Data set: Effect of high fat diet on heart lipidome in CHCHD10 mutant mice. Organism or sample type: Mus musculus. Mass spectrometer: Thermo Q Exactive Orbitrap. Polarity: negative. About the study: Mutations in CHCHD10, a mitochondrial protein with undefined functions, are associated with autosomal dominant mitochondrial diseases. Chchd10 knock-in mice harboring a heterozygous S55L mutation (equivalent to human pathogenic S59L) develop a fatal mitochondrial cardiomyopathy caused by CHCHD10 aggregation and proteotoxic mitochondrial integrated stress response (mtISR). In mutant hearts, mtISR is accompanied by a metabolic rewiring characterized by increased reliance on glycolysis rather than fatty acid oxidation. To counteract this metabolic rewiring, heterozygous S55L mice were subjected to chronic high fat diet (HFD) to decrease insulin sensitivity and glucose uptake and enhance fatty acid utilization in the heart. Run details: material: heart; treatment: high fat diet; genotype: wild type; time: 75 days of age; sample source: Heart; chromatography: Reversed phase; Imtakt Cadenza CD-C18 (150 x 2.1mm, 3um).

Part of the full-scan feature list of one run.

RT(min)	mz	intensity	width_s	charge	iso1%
14.67	845.4706	9.6e4	14	-	-
14.67	977.5396	5.4e4	11	-	-
14.67	1098.4689	4.1e4	9	-	-
14.67	818.4513	4.0e4	13	-	-
14.67	890.4503	3.7e4	13	-	-
14.67	379.1560	3.6e4	11	-	-
14.69	669.4505	4.4e5	15	1	38
14.69	909.5528	4.3e5	23	1	60
14.69	807.5389	5.1e4	21	-	-
14.69	878.5946	4.4e4	12	1	61
14.71	299.9189	4.0e4	21	-	-
14.73	446.3766	1.3e5	14	1	38
14.77	804.4808	7.8e4	12	1	38
14.79	904.5335	1.5e5	13	1	51
14.79	853.5353	7.6e4	11	1	37
14.79	1315.6048	6.0e4	14	1	62
14.79	1004.1882	5.7e4	9	-	-
14.79	557.4575	4.9e4	21	1	34
14.79	986.4829	4.8e4	12	1	71
14.79	972.5218	4.8e4	12	1	65
14.79	872.4677	3.9e4	6	-	-
14.81	918.4980	1.7e5	13	1	57
14.81	969.4935	1.3e5	9	1	53
14.81	891.4796	6.0e4	8	1	47
14.81	917.4828	5.6e4	11	-	-
14.81	969.5655	5.6e4	12	-	-
14.81	963.4775	4.8e4	11	1	71
14.81	749.5175	4.7e4	14	-	-
14.83	901.5076	4.7e5	12	1	38
14.83	1031.4644	4.3e4	9	-	-
14.83	271.0548	3.9e4	21	-	-
14.85	693.4719	7.0e4	13	-	-
14.85	917.5694	6.8e4	12	-	-
14.85	1005.1889	4.5e4	11	-	-
14.85	689.0047	4.0e4	15	-	-
14.85	1044.4962	3.9e4	14	1	37
14.87	968.5639	1.3e5	12	-	-
14.87	1004.5297	1.2e5	14	1	42
14.87	1071.5103	9.6e4	13	-	-
14.87	832.5512	8.6e4	12	-	-
14.87	748.5136	8.4e4	16	-	-
14.87	907.5346	7.6e4	15	-	-
14.87	1116.4927	6.9e4	14	1	65
14.87	1122.5135	5.1e4	9	1	75
14.87	870.5595	5.1e4	10	-	-
14.87	1109.4740	4.8e4	7	-	-
14.87	1106.4831	4.2e4	6	-	-
14.87	1139.4959	3.8e4	14	-	-
14.88	935.5370	4.9e5	14	1	48
14.88	1048.5054	1.8e5	13	1	53
14.88	1054.5236	1.6e5	13	1	68
14.88	976.5050	8.9e4	13	1	47
14.88	1133.4762	4.9e4	7	1	32
14.90	934.5222	2.9e5	14	-	-
14.90	908.5181	2.2e5	13	-	-
14.90	910.5142	7.9e4	13	-	-
14.90	1070.4956	5.1e4	10	-	-
14.92	980.5186	3.2e5	12	1	52
14.92	790.5405	2.8e5	13	1	47
14.92	1003.5248	2.6e5	12	-	-
14.92	695.4656	1.9e5	16	1	52
14.92	1002.5095	1.6e5	10	-	-
14.92	212.6430	1.2e5	12	-	-
14.92	830.4957	1.2e5	12	1	58
14.92	964.5403	1.2e5	13	1	55
14.92	998.4895	1.0e5	17	1	96
14.92	1037.4915	1.0e5	15	1	77
14.92	1064.4804	8.6e4	6	1	73
14.92	996.4974	7.8e4	10	-	-
14.92	991.6387	7.3e4	13	1	59
14.92	1032.5302	6.3e4	10	-	-
14.92	1105.4825	4.9e4	29	-	-
14.92	212.8939	4.7e4	12	-	-
14.92	283.2644	4.5e4	6	-	-
14.94	970.5180	1.0e5	12	1	63
14.94	997.5074	8.5e4	13	-	-
14.94	965.5250	6.0e4	14	-	-
14.94	989.4924	5.8e4	10	-	-
14.94	894.5848	5.2e4	10	-	-
14.94	1110.4772	3.8e4	9	-	-
14.94	467.0140	3.6e4	10	-	-
14.96	902.5295	2.5e5	10	1	68
14.96	944.5111	1.3e5	13	1	55
14.96	212.7684	3.9e4	10	-	-
14.96	898.4846	3.7e4	9	-	-
14.98	927.5226	4.8e5	13	1	55
14.98	1028.5364	3.7e4	20	-	-
15.00	995.5047	1.1e5	15	-	-
15.00	720.4906	6.6e4	15	-	-
15.00	1029.5392	5.0e4	10	-	-
15.00	1012.4948	4.8e4	14	-	-
15.00	807.5026	4.8e4	12	-	-
15.02	710.4779	7.0e4	12	1	32
15.02	943.4961	5.2e4	9	-	-
15.04	866.5476	7.8e4	10	-	-
15.04	961.5507	6.9e4	10	-	-
15.04	960.5333	6.2e4	13	-	-
15.04	373.0097	4.1e4	7	-	-
15.04	726.5320	4.0e4	5	-	-
15.06	944.5627	3.4e5	14	1	53
15.06	1592.0686	3.1e5	12	1	115
15.06	893.5685	2.0e5	16	1	55
15.06	719.4878	1.7e5	20	-	-
15.06	895.5349	1.4e5	12	1	64
15.06	1002.4291	6.5e4	15	-	-
15.06	1566.0549	4.3e4	14	1	125
15.06	930.5459	3.9e4	16	-	-
15.08	862.5585	4.2e5	16	1	47
15.08	808.5493	1.2e5	14	1	55
15.08	1012.5512	1.1e5	17	1	44
15.08	887.4602	8.5e4	5	-	-
15.08	973.5926	6.0e4	13	-	-
15.08	297.2431	5.8e4	12	-	-
15.08	978.5375	5.1e4	10	-	-
15.10	916.4658	4.0e5	15	1	49
15.10	1596.0011	2.2e5	12	1	112
15.10	906.4670	1.4e5	15	-	-
15.10	892.5303	1.1e5	19	-	-
15.10	1052.4405	6.6e4	16	-	-
15.10	265.1473	6.4e4	20	-	-
15.10	793.5154	5.4e4	15	-	-
15.12	984.4539	2.2e5	13	1	46
15.12	938.4576	1.3e5	15	-	-
15.12	934.4380	1.2e5	15	1	58
15.12	1542.0517	1.0e5	10	1	92
15.12	912.4540	8.8e4	14	-	-
15.12	594.4351	5.8e4	9	-	-
15.12	1003.4277	4.3e4	13	-	-
15.12	595.4387	3.8e4	10	-	-
15.14	526.4476	4.8e5	12	1	42
15.14	884.4846	2.9e5	14	1	48
15.14	844.4664	2.9e5	14	-	-
15.14	849.5045	2.9e5	16	-	-
15.14	931.4364	1.1e5	13	1	87
15.14	900.4890	9.8e4	14	-	-
15.14	1041.4282	5.5e4	13	-	-
15.14	977.4365	4.7e4	10	-	-
15.14	974.5975	4.6e4	12	-	-
15.14	1004.4253	4.4e4	8	-	-
15.14	891.5515	4.4e4	23	-	-
15.16	543.4379	3.6e5	12	1	49
15.16	870.4694	2.8e5	14	-	-
15.16	939.4731	2.2e5	15	1	58
15.16	990.4691	2.2e5	14	1	64
15.16	516.4186	1.1e5	12	1	42
15.16	973.4424	1.0e5	13	1	97
15.16	821.5358	6.6e4	15	-	-
15.16	1000.4277	5.0e4	11	-	-
15.16	936.5246	4.3e4	11	-	-
15.16	798.5290	4.1e4	6	-	-
15.18	846.4655	1.2e5	16	1	64
15.18	956.4620	6.6e4	14	-	-
15.18	1001.4388	6.5e4	13	-	-
15.18	1045.4230	6.1e4	15	1	87
15.18	837.4907	6.0e4	13	-	-
15.18	937.5211	6.0e4	9	-	-
15.18	473.2818	5.9e4	18	-	-
15.18	1475.0610	5.3e4	9	1	100
15.18	756.4975	5.1e4	12	1	53
15.18	929.4416	4.0e4	14	-	-
15.18	999.4249	3.9e4	7	-	-
15.19	765.5769	2.0e5	12	1	42
15.19	764.5242	1.4e5	18	1	56
15.19	845.4700	1.3e5	16	-	-
15.19	1007.4595	1.0e5	14	1	48
15.19	907.4701	7.0e4	13	-	-
15.19	1058.4585	6.6e4	13	-	-
15.19	1006.4431	5.9e4	12	-	-
15.19	888.4633	5.4e4	14	-	-
15.19	833.5569	4.9e4	7	-	-
15.19	914.4553	4.6e4	13	-	-
15.19	913.4586	4.2e4	14	-	-
15.19	968.4768	4.0e4	15	1	89
15.19	778.5029	3.6e4	16	-	-
15.19	1075.4435	3.6e4	8	-	-
15.21	832.5140	3.6e5	15	-	-
15.21	750.5402	8.8e4	9	1	34
15.21	925.4970	5.8e4	12	-	-
15.21	880.4743	3.8e4	6	-	-
15.23	795.5183	3.3e5	14	1	55
15.23	758.4980	1.8e5	15	1	42
15.23	848.5452	1.4e5	19	-	-
15.23	812.4857	1.0e5	12	1	54
15.23	863.5069	4.4e4	7	-	-
15.25	821.4720	5.5e4	12	1	52
15.25	835.5692	4.5e4	14	-	-
15.25	854.5880	3.6e4	19	1	71
15.27	271.0543	4.4e4	12	-	-
15.29	804.4807	1.8e5	11	1	38
15.29	242.9431	3.6e4	11	-	-
15.33	900.5766	3.3e5	13	1	63
15.33	1568.0673	1.2e5	13	1	100
15.33	1042.4819	6.0e4	12	1	85
15.33	744.4981	5.8e4	9	-	-
15.33	812.5239	5.6e4	7	1	73
15.33	929.5266	5.3e4	10	-	-
15.33	1098.5114	5.2e4	6	1	61
15.33	1518.0531	4.6e4	7	-	-
15.35	911.5372	3.9e5	15	-	-
15.35	784.5139	3.4e5	13	1	44
